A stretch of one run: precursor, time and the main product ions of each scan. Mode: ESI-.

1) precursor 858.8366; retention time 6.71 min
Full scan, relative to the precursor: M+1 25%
dominant [50-100%] at m/z 126.9053.

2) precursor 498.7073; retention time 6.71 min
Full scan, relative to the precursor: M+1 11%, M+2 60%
minor [0-15%] at m/z 160.8436.
dominant [50-100%] at m/z 126.9055.

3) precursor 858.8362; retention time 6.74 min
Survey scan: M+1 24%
dominant [50-100%] at m/z 126.9055.

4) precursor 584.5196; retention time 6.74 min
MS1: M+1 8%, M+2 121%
minor [0-15%] at m/z 120.9082.
dominant [50-100%] at m/z 126.9057.

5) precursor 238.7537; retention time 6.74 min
dominant [50-100%] at m/z 238.7533.

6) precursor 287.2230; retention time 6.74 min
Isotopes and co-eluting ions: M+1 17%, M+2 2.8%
minor [0-15%] at m/z 239.2031,188.9362,242.2228,241.2315,181.1604.
intermediate [15-50%] at m/z 183.1768,211.2080,223.2089.
dominant [50-100%] at m/z 287.2249,241.2175.

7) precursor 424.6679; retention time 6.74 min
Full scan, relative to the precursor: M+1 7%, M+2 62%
dominant [50-100%] at m/z 126.9045.

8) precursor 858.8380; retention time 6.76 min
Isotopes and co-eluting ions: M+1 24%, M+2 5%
dominant [50-100%] at m/z 126.9053.

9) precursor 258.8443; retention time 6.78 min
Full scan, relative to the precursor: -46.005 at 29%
dominant [50-100%] at m/z 259.1915.

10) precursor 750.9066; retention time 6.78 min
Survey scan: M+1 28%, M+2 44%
minor [0-15%] at m/z 112.8953.
dominant [50-100%] at m/z 126.9054.

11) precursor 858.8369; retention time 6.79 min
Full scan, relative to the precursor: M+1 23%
minor [0-15%] at m/z 126.5402.
dominant [50-100%] at m/z 126.9051.

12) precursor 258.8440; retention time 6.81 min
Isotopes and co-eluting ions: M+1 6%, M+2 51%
dominant [50-100%] at m/z 213.1870,258.8479.

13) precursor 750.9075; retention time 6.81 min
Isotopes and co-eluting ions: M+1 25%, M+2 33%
minor [0-15%] at m/z 288.7793,228.8137.
dominant [50-100%] at m/z 126.9054.

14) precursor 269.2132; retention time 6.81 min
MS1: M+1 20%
dominant [50-100%] at m/z 269.2136.

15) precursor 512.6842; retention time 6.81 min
dominant [50-100%] at m/z 126.9058.

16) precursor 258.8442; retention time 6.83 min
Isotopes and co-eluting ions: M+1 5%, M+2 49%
dominant [50-100%] at m/z 108.0543,183.1747,258.8475.

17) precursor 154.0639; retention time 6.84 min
dominant [50-100%] at m/z 139.0405.

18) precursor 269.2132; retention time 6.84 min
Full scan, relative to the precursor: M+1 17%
dominant [50-100%] at m/z 269.2150.

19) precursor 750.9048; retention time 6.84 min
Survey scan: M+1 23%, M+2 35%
dominant [50-100%] at m/z 126.9053.

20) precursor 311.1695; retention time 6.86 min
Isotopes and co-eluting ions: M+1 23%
dominant [50-100%] at m/z 311.1688,126.9046.

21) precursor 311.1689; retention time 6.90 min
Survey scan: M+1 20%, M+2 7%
dominant [50-100%] at m/z 311.1689,126.9046.

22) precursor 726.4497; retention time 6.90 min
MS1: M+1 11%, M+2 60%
minor [0-15%] at m/z 320.8227,402.7511.
intermediate [15-50%] at m/z 400.7499,322.8219,374.7506,372.7501.
dominant [50-100%] at m/z 126.9052.

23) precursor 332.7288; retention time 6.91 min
dominant [50-100%] at m/z 126.9047.

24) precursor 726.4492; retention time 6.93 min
minor [0-15%] at m/z 320.8241,402.7476,216.8334,322.8222,319.8312,564.5974,428.6750.
dominant [50-100%] at m/z 126.9053.

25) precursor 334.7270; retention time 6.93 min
dominant [50-100%] at m/z 126.9037.

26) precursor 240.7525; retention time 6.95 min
dominant [50-100%] at m/z 240.7515.

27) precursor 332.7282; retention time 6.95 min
dominant [50-100%] at m/z 126.9054,188.9359.

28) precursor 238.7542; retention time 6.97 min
intermediate [15-50%] at m/z 182.0942.
dominant [50-100%] at m/z 238.7516.

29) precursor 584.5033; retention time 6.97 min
intermediate [15-50%] at m/z 230.8125.
dominant [50-100%] at m/z 126.9053.

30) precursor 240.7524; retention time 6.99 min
dominant [50-100%] at m/z 240.7515.

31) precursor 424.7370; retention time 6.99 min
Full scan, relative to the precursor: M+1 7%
intermediate [15-50%] at m/z 422.7431.
dominant [50-100%] at m/z 126.9053,424.7385.

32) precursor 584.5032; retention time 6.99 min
dominant [50-100%] at m/z 126.9045.

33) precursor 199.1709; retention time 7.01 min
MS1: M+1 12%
intermediate [15-50%] at m/z 115.2458.
dominant [50-100%] at m/z 199.1697.

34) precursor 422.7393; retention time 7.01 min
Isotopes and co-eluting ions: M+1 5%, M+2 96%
dominant [50-100%] at m/z 126.9052,422.7390.

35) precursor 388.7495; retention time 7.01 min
dominant [50-100%] at m/z 126.9073.

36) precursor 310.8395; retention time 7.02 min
dominant [50-100%] at m/z 311.1727.

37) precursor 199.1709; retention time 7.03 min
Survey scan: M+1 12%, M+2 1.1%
dominant [50-100%] at m/z 199.1698.

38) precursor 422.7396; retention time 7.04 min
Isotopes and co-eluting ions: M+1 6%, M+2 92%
dominant [50-100%] at m/z 126.9051,422.7386.

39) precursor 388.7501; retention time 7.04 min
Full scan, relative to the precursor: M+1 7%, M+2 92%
intermediate [15-50%] at m/z 226.8976.
dominant [50-100%] at m/z 388.7455,126.9055.

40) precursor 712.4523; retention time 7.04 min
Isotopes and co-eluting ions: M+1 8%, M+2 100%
minor [0-15%] at m/z 388.7431,320.7654,372.6721,308.8424.
intermediate [15-50%] at m/z 270.8465,400.6650,398.6664,268.8477,310.8421,272.8430.
dominant [50-100%] at m/z 126.9056.

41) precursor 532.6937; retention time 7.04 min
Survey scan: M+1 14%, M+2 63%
dominant [50-100%] at m/z 126.9057.

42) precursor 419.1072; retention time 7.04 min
minor [0-15%] at m/z 286.7420.
dominant [50-100%] at m/z 126.9056.

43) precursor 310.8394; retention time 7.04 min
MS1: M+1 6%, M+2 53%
dominant [50-100%] at m/z 126.9010,126.9049.

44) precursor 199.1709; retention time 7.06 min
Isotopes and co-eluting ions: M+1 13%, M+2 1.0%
minor [0-15%] at m/z 199.2210.
dominant [50-100%] at m/z 199.1714.

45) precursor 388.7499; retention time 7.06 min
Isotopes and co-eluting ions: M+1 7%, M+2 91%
intermediate [15-50%] at m/z 388.7477.
dominant [50-100%] at m/z 126.9048.

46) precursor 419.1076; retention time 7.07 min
minor [0-15%] at m/z 160.8434,206.8322.
dominant [50-100%] at m/z 126.9048.

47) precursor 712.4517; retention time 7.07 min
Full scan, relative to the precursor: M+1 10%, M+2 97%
minor [0-15%] at m/z 322.7589,398.6741,402.6665,270.8446,310.8340,310.8389,320.7567,214.8311,308.8407,218.8298,268.8472.
intermediate [15-50%] at m/z 388.7484,400.6708.
dominant [50-100%] at m/z 126.9055.

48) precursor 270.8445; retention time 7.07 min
dominant [50-100%] at m/z 242.2213.

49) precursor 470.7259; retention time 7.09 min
minor [0-15%] at m/z 199.0843,343.1938.
intermediate [15-50%] at m/z 230.9083.
dominant [50-100%] at m/z 126.9043,470.7258.

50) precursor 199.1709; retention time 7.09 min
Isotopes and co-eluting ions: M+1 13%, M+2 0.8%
dominant [50-100%] at m/z 199.1708.

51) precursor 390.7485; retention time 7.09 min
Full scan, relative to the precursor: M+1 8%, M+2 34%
dominant [50-100%] at m/z 126.9060,287.2240,358.2037.

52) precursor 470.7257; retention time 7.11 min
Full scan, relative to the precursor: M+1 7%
minor [0-15%] at m/z 187.9135.
dominant [50-100%] at m/z 126.9057,470.7254.

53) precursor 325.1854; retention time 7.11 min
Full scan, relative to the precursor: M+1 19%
minor [0-15%] at m/z 126.9046.
dominant [50-100%] at m/z 325.1859.

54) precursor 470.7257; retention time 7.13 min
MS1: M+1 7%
minor [0-15%] at m/z 219.1012.
dominant [50-100%] at m/z 126.9054,470.7253.

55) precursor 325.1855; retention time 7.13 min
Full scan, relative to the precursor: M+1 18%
minor [0-15%] at m/z 183.0123.
dominant [50-100%] at m/z 325.1847.

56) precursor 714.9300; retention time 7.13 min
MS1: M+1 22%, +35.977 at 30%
dominant [50-100%] at m/z 126.9051.

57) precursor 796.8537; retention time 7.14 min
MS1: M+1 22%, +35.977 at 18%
minor [0-15%] at m/z 276.7986,208.9081.
dominant [50-100%] at m/z 126.9057.

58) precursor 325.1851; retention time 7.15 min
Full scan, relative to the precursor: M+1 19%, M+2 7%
minor [0-15%] at m/z 295.2285.
dominant [50-100%] at m/z 325.1849.

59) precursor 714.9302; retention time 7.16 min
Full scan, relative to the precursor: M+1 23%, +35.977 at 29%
dominant [50-100%] at m/z 126.9053.

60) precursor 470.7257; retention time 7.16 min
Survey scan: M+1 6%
dominant [50-100%] at m/z 126.9043,470.7264.

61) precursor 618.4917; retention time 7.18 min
minor [0-15%] at m/z 136.8745.
dominant [50-100%] at m/z 126.9047.

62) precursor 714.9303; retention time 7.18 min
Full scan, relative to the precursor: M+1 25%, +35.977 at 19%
dominant [50-100%] at m/z 126.9053.

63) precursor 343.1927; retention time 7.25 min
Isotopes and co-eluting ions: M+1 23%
minor [0-15%] at m/z 228.1197.
dominant [50-100%] at m/z 343.1924.

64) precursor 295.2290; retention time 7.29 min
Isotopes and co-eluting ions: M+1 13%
dominant [50-100%] at m/z 295.2310.

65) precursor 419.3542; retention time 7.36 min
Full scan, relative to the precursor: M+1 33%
intermediate [15-50%] at m/z 361.2957,175.9044,362.3230.
dominant [50-100%] at m/z 126.9058.

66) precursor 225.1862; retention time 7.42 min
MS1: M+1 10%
dominant [50-100%] at m/z 225.1854.

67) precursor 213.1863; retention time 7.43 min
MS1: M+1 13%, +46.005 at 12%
dominant [50-100%] at m/z 170.8452,213.1872.

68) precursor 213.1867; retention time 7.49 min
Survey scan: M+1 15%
dominant [50-100%] at m/z 213.1870.

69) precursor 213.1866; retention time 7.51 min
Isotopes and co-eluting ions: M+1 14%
dominant [50-100%] at m/z 213.1863.

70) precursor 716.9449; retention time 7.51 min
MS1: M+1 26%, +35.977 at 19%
dominant [50-100%] at m/z 126.9052.

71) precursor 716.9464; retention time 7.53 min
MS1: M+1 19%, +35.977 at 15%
dominant [50-100%] at m/z 126.9052.

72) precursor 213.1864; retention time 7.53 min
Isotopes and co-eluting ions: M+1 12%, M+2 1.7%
minor [0-15%] at m/z 170.8444,195.1719.
dominant [50-100%] at m/z 213.1871.

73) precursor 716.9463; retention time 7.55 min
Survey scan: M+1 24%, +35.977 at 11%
dominant [50-100%] at m/z 126.9052.

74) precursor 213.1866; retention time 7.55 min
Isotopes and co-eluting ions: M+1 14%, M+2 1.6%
minor [0-15%] at m/z 170.8456.
dominant [50-100%] at m/z 213.1860.

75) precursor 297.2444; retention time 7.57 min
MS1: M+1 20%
minor [0-15%] at m/z 253.2559.
dominant [50-100%] at m/z 297.2452.

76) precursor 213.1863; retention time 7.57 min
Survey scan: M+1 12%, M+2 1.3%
dominant [50-100%] at m/z 213.1863.

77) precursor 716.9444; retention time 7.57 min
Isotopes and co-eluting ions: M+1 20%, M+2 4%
dominant [50-100%] at m/z 126.9053.

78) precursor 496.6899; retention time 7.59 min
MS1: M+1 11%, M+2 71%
minor [0-15%] at m/z 342.9596,160.8457.
dominant [50-100%] at m/z 126.9055.

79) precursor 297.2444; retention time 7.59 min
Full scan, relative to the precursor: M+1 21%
dominant [50-100%] at m/z 297.2439.

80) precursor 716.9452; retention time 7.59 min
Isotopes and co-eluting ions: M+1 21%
dominant [50-100%] at m/z 126.9052.

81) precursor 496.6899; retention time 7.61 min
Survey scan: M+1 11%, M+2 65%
dominant [50-100%] at m/z 126.9050.

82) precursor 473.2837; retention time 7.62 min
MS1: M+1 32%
intermediate [15-50%] at m/z 126.9062,228.0317.
dominant [50-100%] at m/z 473.2823.

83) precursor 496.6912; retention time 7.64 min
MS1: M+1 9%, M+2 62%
minor [0-15%] at m/z 457.1907.
dominant [50-100%] at m/z 126.9047.

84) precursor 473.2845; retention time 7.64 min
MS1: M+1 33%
dominant [50-100%] at m/z 126.9059,473.2828.

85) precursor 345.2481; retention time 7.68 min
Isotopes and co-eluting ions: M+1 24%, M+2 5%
minor [0-15%] at m/z 171.1058,204.1091.
intermediate [15-50%] at m/z 203.1127.
dominant [50-100%] at m/z 345.2478,297.2457.

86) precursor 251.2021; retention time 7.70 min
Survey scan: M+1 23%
dominant [50-100%] at m/z 251.2022,188.9395.

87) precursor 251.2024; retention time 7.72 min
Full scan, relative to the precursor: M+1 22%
dominant [50-100%] at m/z 188.9407.

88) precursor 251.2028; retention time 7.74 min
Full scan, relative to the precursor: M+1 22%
dominant [50-100%] at m/z 188.9377,126.9032,251.2011,162.9636.

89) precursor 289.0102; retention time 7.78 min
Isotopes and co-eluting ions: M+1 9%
intermediate [15-50%] at m/z 289.0065,242.2195.
dominant [50-100%] at m/z 126.9052.

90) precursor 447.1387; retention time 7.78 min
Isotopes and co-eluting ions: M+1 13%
dominant [50-100%] at m/z 126.9056.

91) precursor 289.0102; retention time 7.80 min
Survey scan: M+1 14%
minor [0-15%] at m/z 289.0091.
dominant [50-100%] at m/z 126.9051.

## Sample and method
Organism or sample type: Asparagopsis taxiformis
Mass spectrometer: Bruker timsTOF
Study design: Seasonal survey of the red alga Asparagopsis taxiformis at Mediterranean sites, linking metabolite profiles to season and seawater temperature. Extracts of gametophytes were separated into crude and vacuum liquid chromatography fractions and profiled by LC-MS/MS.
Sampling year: 2023
Material: gametophyte thalli
Time: Spring
Run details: sample source: sample
Data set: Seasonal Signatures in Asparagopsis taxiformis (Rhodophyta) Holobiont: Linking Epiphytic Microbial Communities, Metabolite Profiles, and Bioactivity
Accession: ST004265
